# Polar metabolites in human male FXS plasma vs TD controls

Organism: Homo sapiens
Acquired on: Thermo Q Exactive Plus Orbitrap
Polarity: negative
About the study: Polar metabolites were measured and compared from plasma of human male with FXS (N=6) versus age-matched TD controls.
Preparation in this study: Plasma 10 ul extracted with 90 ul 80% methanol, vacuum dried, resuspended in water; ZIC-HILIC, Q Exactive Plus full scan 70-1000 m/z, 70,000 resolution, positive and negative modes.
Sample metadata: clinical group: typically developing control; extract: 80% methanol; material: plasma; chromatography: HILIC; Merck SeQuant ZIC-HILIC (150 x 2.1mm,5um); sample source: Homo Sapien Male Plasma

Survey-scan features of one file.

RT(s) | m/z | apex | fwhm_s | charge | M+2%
486 | 210.078 | 2.7e5 | 10 | - | -
486 | 164.046 | 2.7e5 | 6 | - | -
486 | 150.030 | 2.7e5 | 6 | - | -
486 | 201.077 | 2.7e5 | 6 | - | -
486 | 228.089 | 2.5e5 | 5 | - | -
486 | 173.082 | 2.5e5 | 9 | - | -
486 | 183.067 | 2.4e5 | 6 | - | -
486 | 89.013 | 2.4e5 | 6 | - | -
486 | 185.082 | 2.4e5 | 7 | - | -
486 | 99.019 | 2.2e5 | 9 | - | -
486 | 99.044 | 2.2e5 | 44 | - | -
486 | 212.094 | 2.1e5 | 6 | - | -
486 | 199.062 | 2.0e5 | 6 | - | -
486 | 122.024 | 1.9e5 | 58 | - | -
486 | 200.093 | 1.9e5 | 6 | - | -
486 | 139.050 | 1.9e5 | 9 | - | -
486 | 243.100 | 1.7e5 | 8 | - | -
486 | 123.999 | 1.6e5 | 14 | - | -
486 | 178.061 | 1.5e5 | 7 | - | -
486 | 185.046 | 1.4e5 | 7 | - | -
486 | 230.104 | 1.4e5 | 10 | - | -
486 | 230.067 | 1.4e5 | 29 | - | -
486 | 193.072 | 1.4e5 | 23 | - | -
486 | 164.082 | 1.3e5 | 13 | - | -
486 | 201.088 | 1.3e5 | 6 | - | -
486 | 327.069 | 1.2e5 | 9 | - | -
486 | 96.055 | 1.2e5 | 9 | - | -
486 | 227.104 | 1.2e5 | 13 | - | -
486 | 257.116 | 1.1e5 | 4 | - | -
486 | 110.043 | 1.1e5 | 10 | - | -
486 | 217.072 | 1.1e5 | 6 | - | -
486 | 203.056 | 1.1e5 | 14 | - | -
486 | 254.104 | 1.0e5 | 4 | - | -
486 | 97.180 | 1.0e5 | 10 | - | -
486 | 282.111 | 1.0e5 | 6 | - | -
486 | 248.080 | 9.4e4 | 17 | - | -
486 | 271.094 | 9.4e4 | 20 | - | -
486 | 278.116 | 9.3e4 | 4 | - | -
486 | 256.084 | 8.4e4 | 4 | - | -
486 | 240.100 | 8.2e4 | 4 | - | -
486 | 298.157 | 8.2e4 | 20 | - | -
486 | 222.078 | 8.2e4 | 6 | - | -
486 | 242.068 | 7.3e4 | 4 | - | -
486 | 446.085 | 7.3e4 | 11 | - | -
487 | 148.051 | 8.6e5 | 7 | - | -
487 | 93.033 | 6.8e5 | 54 | - | -
487 | 92.024 | 6.4e5 | 7 | - | -
487 | 145.055 | 5.1e5 | 9 | - | -
487 | 125.034 | 4.8e5 | 17 | - | -
487 | 123.055 | 4.5e5 | 11 | - | -
487 | 124.050 | 4.4e5 | 9 | - | -
487 | 367.082 | 4.4e5 | 9 | 1 | -
487 | 108.019 | 3.6e5 | 7 | - | -
487 | 173.045 | 3.5e5 | 11 | - | -
487 | 144.056 | 3.5e5 | 7 | - | -
487 | 133.040 | 3.0e5 | 6 | - | -
487 | 86.023 | 3.0e5 | 21 | - | -
487 | 403.103 | 2.8e5 | 8 | - | -
487 | 190.073 | 2.7e5 | 6 | - | -
487 | 151.050 | 2.4e5 | 14 | - | -
487 | 177.040 | 2.3e5 | 35 | - | -
487 | 346.056 | 2.0e5 | 13 | 1 | -
487 | 135.055 | 1.9e5 | 14 | - | -
487 | 211.073 | 1.8e5 | 9 | - | -
487 | 108.011 | 1.7e5 | 11 | - | -
487 | 152.045 | 1.7e5 | 6 | - | -
487 | 166.061 | 1.5e5 | 6 | - | -
487 | 86.032 | 1.3e5 | 14 | - | -
487 | 162.077 | 1.2e5 | 26 | - | -
487 | 378.994 | 1.2e5 | 15 | - | -
487 | 239.065 | 1.1e5 | 7 | - | -
487 | 314.117 | 1.1e5 | 13 | - | -
487 | 111.055 | 1.0e5 | 11 | - | -
487 | 305.099 | 1.0e5 | 11 | - | -
487 | 78.973 | 8.9e4 | 17 | - | -
487 | 364.038 | 8.5e4 | 10 | - | -
488 | 162.048 | 6.3e5 | 50 | - | -
488 | 77.968 | 5.4e5 | 110 | - | -
488 | 200.056 | 2.4e5 | 21 | - | -
488 | 120.019 | 2.2e5 | 6 | - | -
488 | 148.062 | 1.9e5 | 9 | - | -
488 | 124.020 | 1.7e5 | 7 | - | -
488 | 171.019 | 1.5e5 | 14 | - | -
488 | 460.026 | 1.4e5 | 8 | - | -
488 | 224.094 | 1.2e5 | 9 | - | -
488 | 356.150 | 1.1e5 | 11 | - | -
488 | 103.998 | 1.1e5 | 28 | - | -
488 | 309.110 | 8.6e4 | 13 | - | -
488 | 157.086 | 8.6e4 | 8 | - | -
488 | 287.064 | 8.0e4 | 13 | - | -
488 | 312.095 | 7.4e4 | 41 | 1 | -
488 | 229.072 | 7.4e4 | 18 | - | -
489 | 383.100 | 5.6e5 | 11 | 1 | 47
489 | 459.170 | 1.3e5 | 13 | 1 | -
489 | 460.110 | 1.3e5 | 11 | 1 | -
489 | 481.165 | 1.2e5 | 11 | 1 | -
489 | 475.148 | 1.1e5 | 11 | - | -
489 | 495.164 | 8.9e4 | 13 | - | -
489 | 436.113 | 8.1e4 | 14 | 1 | -
490 | 382.048 | 7.8e5 | 10 | 1 | -
490 | 432.130 | 6.4e5 | 10 | 1 | 4
490 | 245.012 | 2.7e5 | 16 | 1 | -
490 | 126.018 | 2.4e5 | 17 | - | -
490 | 397.004 | 2.1e5 | 17 | - | -
490 | 126.055 | 1.6e5 | 30 | - | -
490 | 81.952 | 1.2e5 | 14 | - | -
490 | 438.115 | 9.1e4 | 10 | - | -
491 | 292.059 | 8.3e5 | 11 | 1 | 7
491 | 286.060 | 8.0e5 | 13 | - | -
491 | 87.044 | 7.2e5 | 14 | - | -
491 | 115.002 | 7.0e5 | 26 | - | -
491 | 125.006 | 6.2e5 | 14 | - | -
491 | 101.071 | 5.6e5 | 14 | - | -
491 | 304.071 | 4.9e5 | 11 | - | -
491 | 167.043 | 4.8e5 | 18 | - | -
491 | 170.045 | 4.6e5 | 14 | - | -
491 | 166.017 | 4.5e5 | 16 | - | -
491 | 74.023 | 4.1e5 | 7 | - | -
491 | 382.104 | 1.4e5 | 9 | - | -
491 | 335.095 | 1.3e5 | 17 | - | -
491 | 99.055 | 9.9e4 | 7 | - | -
491 | 454.093 | 9.8e4 | 8 | - | -
491 | 117.055 | 7.8e4 | 13 | - | -
492 | 250.039 | 7.0e4 | 18 | - | -
493 | 146.058 | 7.9e5 | 14 | - | -
493 | 399.132 | 5.3e5 | 10 | - | -
493 | 113.034 | 4.3e5 | 6 | - | -
493 | 290.088 | 3.9e5 | 14 | 1 | -
493 | 125.003 | 3.0e5 | 14 | - | -
493 | 112.039 | 2.3e5 | 57 | - | -
493 | 218.067 | 1.8e5 | 17 | - | -
493 | 212.056 | 1.4e5 | 21 | - | -
493 | 253.083 | 1.2e5 | 21 | - | -
493 | 109.028 | 1.2e5 | 13 | - | -
493 | 185.111 | 1.2e5 | 14 | - | -
493 | 208.028 | 1.1e5 | 14 | - | -
493 | 286.978 | 1.0e5 | 7 | - | -
493 | 439.055 | 9.8e4 | 7 | - | -
493 | 458.126 | 7.6e4 | 8 | - | -
493 | 247.130 | 7.4e4 | 4 | - | -
493 | 84.942 | 7.3e4 | 10 | - | -
494 | 82.028 | 7.4e5 | 26 | - | -
494 | 91.029 | 2.9e5 | 6 | - | -
494 | 249.022 | 2.6e5 | 10 | - | -
494 | 84.044 | 2.2e5 | 17 | - | -
494 | 398.135 | 1.3e5 | 10 | - | -
494 | 311.110 | 1.1e5 | 10 | - | -
494 | 201.019 | 9.9e4 | 11 | - | -
494 | 418.001 | 8.3e4 | 8 | - | -
494 | 299.969 | 8.5e4 | 10 | - | -
496 | 336.097 | 6.5e5 | 9 | 1 | -
496 | 375.950 | 6.5e5 | 12 | 1 | -
496 | 145.068 | 5.3e5 | 11 | - | -
496 | 141.018 | 3.8e5 | 17 | - | -
496 | 193.050 | 1.7e5 | 13 | - | -
496 | 259.057 | 1.4e5 | 13 | - | -
496 | 132.037 | 1.1e5 | 11 | - | -
496 | 384.045 | 1.1e5 | 12 | - | -
496 | 145.080 | 9.9e4 | 6 | - | -
496 | 400.135 | 8.9e4 | 10 | - | -
496 | 298.972 | 7.7e4 | 7 | - | -
496 | 357.152 | 7.3e5 | 10 | 1 | 3
496 | 362.064 | 1.6e5 | 6 | - | -
497 | 113.034 | 7.5e5 | 7 | - | -
497 | 297.973 | 5.9e5 | 14 | - | -
497 | 158.008 | 3.3e5 | 11 | - | -
497 | 116.034 | 2.9e5 | 14 | - | -
497 | 94.982 | 1.9e5 | 6 | - | -
497 | 303.018 | 1.2e5 | 14 | - | -
497 | 277.002 | 8.6e4 | 18 | - | -
497 | 299.097 | 7.2e4 | 9 | - | -
497 | 237.049 | 2.7e5 | 7 | - | -
497 | 238.072 | 8.0e4 | 13 | - | -
497 | 431.158 | 7.6e4 | 7 | - | -
498 | 91.029 | 7.4e5 | 6 | - | -
498 | 122.035 | 6.2e5 | 11 | - | -
498 | 92.024 | 6.1e5 | 17 | - | -
498 | 146.045 | 5.3e5 | 10 | - | -
498 | 114.018 | 3.9e5 | 13 | - | -
498 | 95.024 | 3.5e5 | 16 | - | -
498 | 110.035 | 3.3e5 | 9 | - | -
498 | 236.077 | 3.3e5 | 10 | - | -
498 | 150.066 | 3.2e5 | 17 | - | -
498 | 190.035 | 3.1e5 | 11 | - | -
498 | 162.066 | 3.0e5 | 9 | - | -
498 | 377.086 | 2.9e5 | 6 | 1 | 30
498 | 82.040 | 2.7e5 | 14 | - | -
498 | 146.035 | 2.1e5 | 11 | - | -
498 | 108.044 | 2.0e5 | 40 | - | -
498 | 391.103 | 2.0e5 | 7 | - | -
498 | 305.012 | 1.8e5 | 4 | - | -
498 | 103.002 | 1.8e5 | 10 | - | -
498 | 369.083 | 1.6e5 | 7 | - | -
498 | 97.039 | 1.5e5 | 28 | - | -
498 | 173.008 | 1.5e5 | 26 | - | -
498 | 272.078 | 1.5e5 | 15 | - | -
498 | 108.038 | 1.5e5 | 11 | - | -
498 | 145.013 | 1.4e5 | 7 | - | -
498 | 138.066 | 1.2e5 | 6 | - | -
498 | 210.078 | 1.2e5 | 10 | - | -
